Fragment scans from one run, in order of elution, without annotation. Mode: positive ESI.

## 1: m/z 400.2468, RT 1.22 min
400.2518 : 775, 383.2698 : 111, 383.2028 : 25, 311.3017 : 44, 299.1782 : 43, 299.1415 : 22, 271.1499 : 140, 256.9707 : 40, 211.1621 : 27, 165.0883 : 36, 88.1130 : 999, 59.0618 : 28

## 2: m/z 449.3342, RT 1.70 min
449.3334 : 999, 432.1776 : 11, 414.3466 : 14, 414.2877 : 8, 414.2216 : 8, 407.2731 : 13, 391.2666 : 8, 389.3488 : 22, 389.2541 : 14, 389.1602 : 22, 388.9542 : 24, 388.8109 : 8, 348.2420 : 10, 347.0045 : 10, 328.9795 : 15, 326.9427 : 20, 301.1485 : 26, 238.2054 : 9, 171.1513 : 29, 171.0621 : 17, 88.1150 : 46, 59.0629 : 298

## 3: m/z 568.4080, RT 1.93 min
568.4084 : 155, 510.3554 : 999, 492.3445 : 65, 184.0731 : 103, 104.1072 : 21

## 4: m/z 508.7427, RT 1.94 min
492.3025 : 806, 492.2868 : 806, 491.3165 : 64, 491.2832 : 999, 491.2605 : 338, 435.2513 : 182, 435.2360 : 470, 435.2180 : 318, 405.2259 : 176, 380.1726 : 113, 379.1702 : 354, 373.9622 : 112, 323.1089 : 366, 230.2483 : 154, 184.0799 : 79, 149.0953 : 142, 88.1104 : 109, 81.9252 : 26

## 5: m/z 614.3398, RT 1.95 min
614.3359 : 999, 554.3176 : 105, 548.3050 : 22, 532.3387 : 916, 516.3666 : 31, 511.2265 : 37, 473.2630 : 311, 451.2191 : 221, 415.2572 : 25, 336.1282 : 82, 335.1209 : 52, 327.2885 : 24, 104.1078 : 36

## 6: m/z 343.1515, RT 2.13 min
326.2707 : 86, 308.2547 : 56, 302.1444 : 999, 302.0417 : 22, 301.1458 : 66, 285.1627 : 97, 283.1190 : 75, 282.9706 : 64, 256.1596 : 77, 163.0754 : 307, 105.0320 : 58, 88.1135 : 78

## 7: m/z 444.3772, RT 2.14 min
444.3815 : 999, 427.3779 : 80, 427.3532 : 21, 427.3252 : 9, 427.3069 : 10, 427.1960 : 20, 409.3323 : 78, 409.3079 : 17, 409.2850 : 15, 399.2632 : 20, 384.0243 : 10, 324.2360 : 12, 323.2350 : 13, 302.1581 : 14, 301.1402 : 13, 295.1433 : 13, 185.1200 : 47, 156.9603 : 12, 139.1133 : 20, 137.0912 : 9, 113.0605 : 11, 59.0629 : 337

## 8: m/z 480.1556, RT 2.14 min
480.1508 : 248, 463.3754 : 21, 463.3100 : 49, 463.1274 : 601, 445.1306 : 140, 445.1056 : 38, 439.3024 : 20, 429.0915 : 82, 419.9044 : 36, 371.1025 : 528, 355.0725 : 341, 341.0104 : 102, 297.0823 : 559, 281.0490 : 999, 266.9987 : 107, 265.0158 : 44, 223.0630 : 879, 207.0313 : 368, 190.9992 : 23, 167.0553 : 103, 149.0439 : 103, 73.0498 : 25

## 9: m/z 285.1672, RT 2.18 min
285.1667 : 999, 268.2391 : 17, 268.1443 : 17, 268.1236 : 21, 267.1837 : 21, 243.1784 : 16, 243.1307 : 53, 232.1366 : 16, 229.1036 : 129, 225.0702 : 38, 211.0965 : 22, 201.1202 : 52, 184.1046 : 17, 181.0101 : 77, 180.9753 : 14, 173.0414 : 15, 165.0047 : 54, 155.0298 : 191, 150.0228 : 21, 142.0831 : 87, 140.0375 : 24, 116.0532 : 28

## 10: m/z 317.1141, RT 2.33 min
317.1153 : 999, 282.1621 : 33, 258.2412 : 32, 256.9991 : 64, 256.9648 : 583, 234.0854 : 15, 196.9627 : 56, 196.9350 : 56, 146.0795 : 72, 98.9790 : 30, 98.9699 : 20, 89.1110 : 28, 59.0703 : 31

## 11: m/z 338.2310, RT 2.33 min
321.2985 : 37, 321.2694 : 50, 320.3025 : 37, 279.1685 : 58, 256.9613 : 22, 246.1894 : 44, 205.0838 : 30, 149.0164 : 25, 101.0564 : 42, 88.1086 : 26, 60.0821 : 116, 60.0649 : 196, 59.0631 : 999

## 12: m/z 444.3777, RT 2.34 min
444.3782 : 999, 427.3796 : 45, 427.3428 : 39, 427.3018 : 56, 409.3370 : 24, 409.2513 : 19, 399.2610 : 14, 391.3378 : 18, 386.3087 : 9, 359.3025 : 13, 340.0129 : 9, 323.2267 : 13, 315.2510 : 12, 301.1371 : 7, 297.2474 : 8, 185.1139 : 43, 132.1339 : 13, 129.0502 : 8, 102.1272 : 51, 88.1087 : 10, 59.0626 : 293

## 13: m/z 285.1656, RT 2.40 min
285.1669 : 999, 268.1306 : 14, 267.2380 : 22, 267.1869 : 40, 229.1000 : 208, 181.0124 : 53, 165.0013 : 93, 155.0294 : 152, 142.0847 : 75, 123.0765 : 29, 100.0412 : 18, 99.0165 : 9, 98.9863 : 13, 59.0639 : 27

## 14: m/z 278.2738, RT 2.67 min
261.2409 : 35, 218.0689 : 24, 205.0856 : 209, 158.0118 : 176, 149.0230 : 999, 121.0286 : 38, 98.9757 : 88

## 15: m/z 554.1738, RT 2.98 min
554.1735 : 324, 537.1484 : 106, 519.1383 : 50, 445.1195 : 21, 429.0861 : 21, 371.1008 : 999, 355.0697 : 611, 341.0157 : 28, 297.0823 : 53, 281.0509 : 189, 266.9980 : 176, 223.0634 : 225, 207.0311 : 94

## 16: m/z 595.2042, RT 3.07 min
595.2003 : 999, 577.4017 : 17, 535.3519 : 11, 535.3238 : 77, 535.2438 : 42, 535.2213 : 37, 535.1714 : 29, 535.1358 : 27, 535.1119 : 61, 473.3387 : 20, 414.9450 : 19, 317.2036 : 102, 317.1135 : 331, 301.1436 : 18, 256.9606 : 29, 59.0635 : 194

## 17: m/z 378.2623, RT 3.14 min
378.2659 : 895, 361.3282 : 322, 361.2936 : 67, 361.2505 : 50, 361.2094 : 44, 343.3034 : 105, 343.2456 : 63, 336.2100 : 93, 297.0070 : 96, 295.2141 : 54, 284.9743 : 54, 279.0929 : 62, 257.9646 : 152, 256.9765 : 75, 256.9626 : 131, 205.0888 : 63, 151.0968 : 75, 149.0233 : 68, 100.1129 : 999, 89.0611 : 39, 83.0884 : 95, 55.0586 : 41

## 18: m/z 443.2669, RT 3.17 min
443.2671 : 999, 383.2448 : 112, 309.2101 : 896

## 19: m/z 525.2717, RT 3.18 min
525.2717 : 310, 465.2488 : 999, 405.2313 : 23, 391.2177 : 143, 212.9998 : 43

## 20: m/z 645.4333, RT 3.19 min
645.4356 : 281, 367.2817 : 131, 301.1410 : 999

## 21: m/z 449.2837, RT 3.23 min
449.2838 : 120, 389.2636 : 166, 375.2353 : 29, 367.2815 : 538, 359.2345 : 34, 104.9921 : 28, 59.0625 : 999

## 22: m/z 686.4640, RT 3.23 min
686.4670 : 133, 669.5148 : 25, 651.4697 : 83, 408.3151 : 62, 391.2802 : 999, 296.1814 : 37, 279.1602 : 343, 261.1467 : 25, 221.1786 : 34, 205.0834 : 90, 167.0325 : 81, 149.0225 : 273, 113.1317 : 21

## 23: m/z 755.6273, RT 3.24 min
755.6318 : 646, 738.5652 : 999, 483.3661 : 135, 365.1533 : 39, 365.1299 : 457, 59.0685 : 78

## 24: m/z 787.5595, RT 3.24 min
787.5531 : 999, 727.5521 : 371, 727.5172 : 116, 726.9791 : 45, 653.5021 : 76, 635.5040 : 63, 618.3109 : 73, 580.5375 : 20, 484.2337 : 46, 443.2679 : 985, 443.2227 : 26, 401.2598 : 42, 397.3204 : 25, 397.2915 : 28, 397.2826 : 115, 383.2392 : 79, 327.1950 : 23, 309.2081 : 232, 301.1367 : 29, 193.1183 : 87

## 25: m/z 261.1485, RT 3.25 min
244.1743 : 51, 244.1522 : 72, 226.1827 : 158, 226.1481 : 39, 220.0955 : 97, 219.0491 : 87, 201.0632 : 249, 201.0177 : 65, 200.0563 : 65, 200.0216 : 74, 180.9708 : 62, 160.0344 : 284, 159.9999 : 168, 159.9717 : 41, 159.0304 : 250, 158.9959 : 292, 141.0431 : 88, 141.0043 : 212, 140.9624 : 39, 140.0010 : 186, 99.9802 : 238, 98.9760 : 999

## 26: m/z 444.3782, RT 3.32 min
444.3786 : 999, 427.3825 : 70, 427.3481 : 25, 427.2399 : 6, 409.3311 : 22, 409.2922 : 12, 373.2941 : 25, 341.2655 : 8, 341.0113 : 11, 340.8732 : 11, 337.1829 : 30, 324.2228 : 29, 315.1723 : 10, 301.1456 : 7, 301.1289 : 9, 298.1603 : 8, 297.2130 : 8, 285.1688 : 7, 185.1212 : 36, 97.1000 : 9, 74.0977 : 155, 59.0635 : 276

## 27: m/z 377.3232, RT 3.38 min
377.3231 : 999, 360.3217 : 189, 342.3105 : 65, 342.2938 : 19, 317.0248 : 27, 317.0061 : 18, 316.9118 : 27, 298.8901 : 17, 265.2001 : 266, 261.0583 : 25, 261.0425 : 120, 256.9623 : 824, 217.0544 : 130, 214.9507 : 22, 187.9054 : 21, 160.9864 : 19, 153.0749 : 240, 149.0274 : 60, 149.0202 : 21, 99.0945 : 30, 98.9753 : 42, 71.0896 : 17

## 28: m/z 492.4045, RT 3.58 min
492.4042 : 716, 475.2998 : 328, 475.1848 : 26, 419.2397 : 151, 391.2801 : 41, 363.1722 : 157, 307.1107 : 66, 251.0487 : 32, 149.0213 : 24, 102.1280 : 999, 101.1070 : 26

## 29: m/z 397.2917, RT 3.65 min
397.2924 : 999, 380.3286 : 15, 379.2971 : 13, 379.2467 : 11, 352.3538 : 7, 337.2982 : 7, 336.9234 : 10, 335.8875 : 8, 335.0099 : 9, 323.2256 : 19, 296.2050 : 9, 285.1672 : 167, 256.9590 : 23, 232.9505 : 14, 216.9520 : 15, 173.0430 : 149, 155.0302 : 101, 149.0231 : 14, 119.0260 : 31, 105.0339 : 7, 88.1124 : 16, 59.0629 : 18

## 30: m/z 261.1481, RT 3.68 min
244.1930 : 130, 244.1522 : 47, 243.1551 : 41, 226.1753 : 71, 220.0945 : 115, 220.0598 : 56, 201.1123 : 75, 201.0776 : 118, 201.0558 : 282, 201.0240 : 150, 200.0613 : 53, 200.0244 : 64, 160.0363 : 330, 159.9992 : 251, 159.0323 : 298, 158.9967 : 250, 141.0387 : 40, 141.0057 : 164, 140.0002 : 221, 99.9795 : 350, 98.9756 : 999, 59.0632 : 52

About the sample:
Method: QTOF positive mode
Run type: standard
Material: lipid standards
Study: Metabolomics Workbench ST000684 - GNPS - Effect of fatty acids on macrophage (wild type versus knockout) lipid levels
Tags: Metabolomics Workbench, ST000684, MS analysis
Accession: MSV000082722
